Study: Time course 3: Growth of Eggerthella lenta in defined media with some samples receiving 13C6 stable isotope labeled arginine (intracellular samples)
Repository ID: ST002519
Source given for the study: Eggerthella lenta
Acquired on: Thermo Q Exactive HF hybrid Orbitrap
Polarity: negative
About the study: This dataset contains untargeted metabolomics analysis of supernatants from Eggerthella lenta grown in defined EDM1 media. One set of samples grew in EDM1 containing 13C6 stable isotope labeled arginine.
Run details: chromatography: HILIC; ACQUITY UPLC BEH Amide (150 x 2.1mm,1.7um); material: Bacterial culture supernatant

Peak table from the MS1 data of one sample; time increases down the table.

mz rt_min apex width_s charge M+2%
155.8742 4.42 1.6e4 28 - -
146.9055 4.43 1.9e4 36 - -
161.8847 4.43 1.7e4 49 - -
227.8688 4.46 5.0e4 26 - -
229.8657 4.46 3.2e4 23 - -
265.8430 4.46 1.5e4 25 - -
170.9912 4.46 1.5e4 27 - -
214.9399 4.47 2.6e4 20 - -
365.8493 4.47 1.8e4 27 - -
163.9083 4.47 1.4e4 21 - -
140.9861 4.48 5.1e4 7 - -
113.0073 4.48 2.7e4 17 - -
287.9062 4.48 1.4e4 23 - -
195.0512 4.48 1.4e4 21 - -
116.9286 4.49 2.2e5 4 - -
243.9318 4.49 9.5e4 31 - -
147.0107 4.49 3.0e4 18 - -
270.9162 4.49 2.6e4 29 - -
236.9298 4.49 2.6e4 25 - -
105.0080 4.49 2.0e4 27 - -
214.8223 4.50 2.9e4 42 - -
282.9147 4.52 6.9e4 23 - -
187.9814 4.52 4.8e4 28 - -
148.9390 4.52 2.7e4 16 - -
228.8765 4.52 2.5e4 28 - -
148.9098 4.52 2.4e4 25 - -
247.9263 4.52 2.2e4 25 - -
103.0219 4.52 1.7e4 18 - -
189.8098 4.52 1.5e4 21 - -
184.8899 4.52 1.5e4 7 - -
149.9132 4.52 1.5e4 27 - -
277.8773 4.52 1.4e4 37 - -
263.9198 4.52 1.4e4 45 - -
201.9321 4.52 1.3e4 25 - -
254.8878 4.52 1.3e4 24 - -
186.8977 4.53 7.7e4 66 - -
104.0071 4.53 5.8e4 28 - -
255.8956 4.53 4.9e4 22 - -
103.0231 4.53 3.5e4 19 - -
143.9914 4.53 2.0e4 18 - -
213.9168 4.53 1.8e4 33 - -
89.9258 4.53 1.4e4 31 - -
230.8736 4.54 2.1e4 19 - -
217.8779 4.54 2.1e4 14 - -
257.8928 4.54 1.5e4 28 - -
219.9187 4.57 1.5e5 26 - -
146.9414 4.57 1.9e4 11 - -
171.0663 4.57 1.7e4 22 - -
142.8759 4.57 1.6e4 22 - -
355.8498 4.57 1.6e4 24 - -
204.9286 4.57 1.5e4 20 - -
263.8454 4.57 1.3e4 23 - -
168.8871 4.58 2.2e5 59 - -
111.0201 4.58 1.9e5 16 - -
202.9287 4.58 1.6e5 30 - -
192.8997 4.58 1.6e5 27 - -
212.8849 4.58 1.4e5 40 - -
170.8842 4.58 6.9e4 61 - -
91.0193 4.58 5.5e4 6 - -
292.8965 4.58 5.1e4 33 - -
194.8966 4.58 5.0e4 26 - -
158.9387 4.58 3.7e4 22 - -
125.9809 4.58 3.5e4 27 - -
190.9751 4.58 2.5e4 7 - -
260.9341 4.58 2.0e4 22 - -
187.9066 4.58 1.9e4 7 - -
221.9191 4.58 1.7e4 26 - -
148.9428 4.58 1.6e4 46 - -
212.0868 4.58 1.4e4 5 - -
190.9045 4.58 1.3e4 25 - -
188.8948 4.59 2.5e4 32 - -
212.1298 4.59 2.2e4 8 - -
217.9235 4.59 1.4e4 15 - -
131.0826 4.60 4.8e4 51 - -
315.1751 4.60 3.0e4 15 - -
166.8918 4.60 1.6e4 32 - -
195.9061 4.62 9.5e4 34 - -
103.9202 4.62 3.8e4 47 - -
191.9285 4.62 3.2e4 45 - -
194.0824 4.62 1.9e4 54 - -
214.8682 4.62 1.7e4 39 - -
116.9286 4.63 2.0e5 7 - -
348.8592 4.63 3.1e4 31 - -
216.8835 4.63 2.1e4 33 - -
228.9965 4.63 1.3e4 15 - -
235.0825 4.64 3.2e4 4 - -
207.0776 4.65 1.9e5 7 1 -
270.0735 4.65 4.3e4 5 - -
207.9311 4.65 3.5e4 74 - -
163.0265 4.65 2.7e4 40 - -
278.9381 4.65 2.7e4 36 - -
240.9023 4.66 7.2e4 57 - -
190.9387 4.66 1.5e4 37 - -
224.9089 4.69 1.9e5 87 - -
91.0189 4.69 4.8e4 4 - -
338.8593 4.69 3.3e4 54 - -
159.8868 4.69 3.1e4 89 - -
187.9065 4.69 2.1e4 3 - -
145.0143 4.70 7.6e4 16 - -
261.9480 4.70 3.5e4 39 - -
111.0200 4.71 1.9e5 8 - -
190.9182 4.71 1.6e4 40 - -
130.0510 4.73 1.2e5 47 - -
222.0774 4.73 3.1e4 7 - -
104.9281 4.73 1.4e4 24 - -
190.8798 4.75 2.7e4 20 - -
116.9286 4.76 2.2e5 7 - -
135.0106 4.76 5.7e4 3 - -
146.9062 4.76 2.0e4 29 - -
192.9329 4.76 2.0e4 70 - -
102.9336 4.76 1.5e4 47 - -
146.9691 4.76 1.3e4 7 - -
110.0248 4.79 1.6e4 11 - -
357.0556 4.80 2.2e5 5 1 -
279.0391 4.80 2.1e5 5 1 34
347.0736 4.80 1.3e5 5 1 -
159.0776 4.80 1.3e5 7 - -
342.9873 4.80 3.3e4 5 - -
328.0793 4.80 2.6e4 5 - -
406.0930 4.80 2.5e4 5 - -
146.9718 4.80 2.2e4 27 - -
286.8884 4.80 2.1e4 39 - -
76.5150 4.80 2.0e4 5 - -
327.0241 4.80 1.8e4 5 - -
101.9520 4.80 1.8e4 58 - -
388.9929 4.80 1.7e4 3 - -
76.5164 4.80 1.3e4 4 - -
222.0728 4.81 1.7e4 5 - -
111.0200 4.84 2.1e5 5 - -
126.0561 4.84 3.7e4 16 - -
135.0313 4.84 1.7e4 7 - -
253.9162 4.84 1.6e4 34 - -
102.9851 4.84 1.4e4 21 - -
329.0855 4.85 2.1e4 5 - -
312.0952 4.87 5.6e4 5 1 -
89.0245 4.88 2.1e5 7 - -
111.0200 4.88 1.8e5 7 - -
323.9233 4.88 1.6e5 22 1 -
146.9413 4.88 2.3e4 4 - -
225.0189 4.88 2.2e4 33 - -
160.0439 4.88 1.5e4 13 - -
297.9082 4.88 1.4e4 52 - -
359.1251 4.88 1.4e4 3 - -
288.9461 4.88 1.4e4 36 - -
145.9418 4.89 1.0e5 77 - -
140.9861 4.89 6.1e4 23 - -
90.9871 4.89 5.3e4 13 - -
190.8885 4.89 2.3e4 61 - -
180.9191 4.89 2.2e4 52 - -
334.9408 4.89 2.2e4 22 - -
293.9391 4.89 2.0e4 22 - -
374.9207 4.89 1.4e4 19 - -
190.9384 4.89 1.3e4 5 - -
246.0886 4.91 3.9e4 5 - -
191.9796 4.93 7.9e4 6 - -
147.9897 4.93 2.6e4 7 - -
190.8823 4.93 2.3e4 6 - -
138.9876 4.93 1.4e4 73 - -
212.0159 4.95 1.6e4 5 - -
89.0245 4.96 2.0e5 10 - -
189.9317 4.96 1.7e5 85 - -
99.0088 4.96 4.1e4 14 - -
173.1045 4.96 2.9e4 72 - -
113.0085 4.96 2.4e4 13 - -
84.0455 4.96 2.1e4 33 - -
206.0302 4.96 1.4e4 36 - -
135.0107 4.98 7.5e4 16 - -
204.0514 4.98 6.1e4 7 - -
306.9330 4.98 5.7e4 29 - -
388.9576 4.98 3.1e4 22 - -
325.9240 4.98 2.9e4 23 - -
190.9778 4.98 2.8e4 17 - -
113.0074 4.98 2.7e4 20 - -
212.1328 4.98 2.3e4 17 - -
146.9720 4.98 2.3e4 10 - -
301.9430 4.98 2.0e4 22 - -
123.0088 4.98 1.9e4 83 - -
435.8737 4.98 1.7e4 39 - -
212.0634 4.98 1.5e4 94 - -
212.0051 4.98 1.4e4 48 - -
407.9477 4.98 1.4e4 23 - -
289.9431 4.99 2.0e5 37 1 21
378.9287 4.99 2.8e4 26 - -
357.9306 4.99 1.7e4 21 - -
354.0319 4.99 1.4e4 43 - -
145.0255 5.00 1.1e5 5 - -
213.8836 5.00 4.9e4 86 - -
405.9474 5.00 3.9e4 15 - -
164.0189 5.00 2.5e4 27 - -
208.0213 5.00 1.9e4 4 - -
187.8888 5.00 1.6e4 68 - -
327.9194 5.00 1.3e4 20 - -
247.0008 5.00 1.3e4 40 - -
296.9043 5.01 1.4e5 30 - -
336.8590 5.01 9.9e4 94 - -
230.0106 5.01 1.6e4 34 - -
301.1595 5.03 1.6e4 13 - -
140.9861 5.04 6.2e4 7 - -
90.9880 5.04 5.7e4 7 - -
298.9010 5.04 5.0e4 33 - -
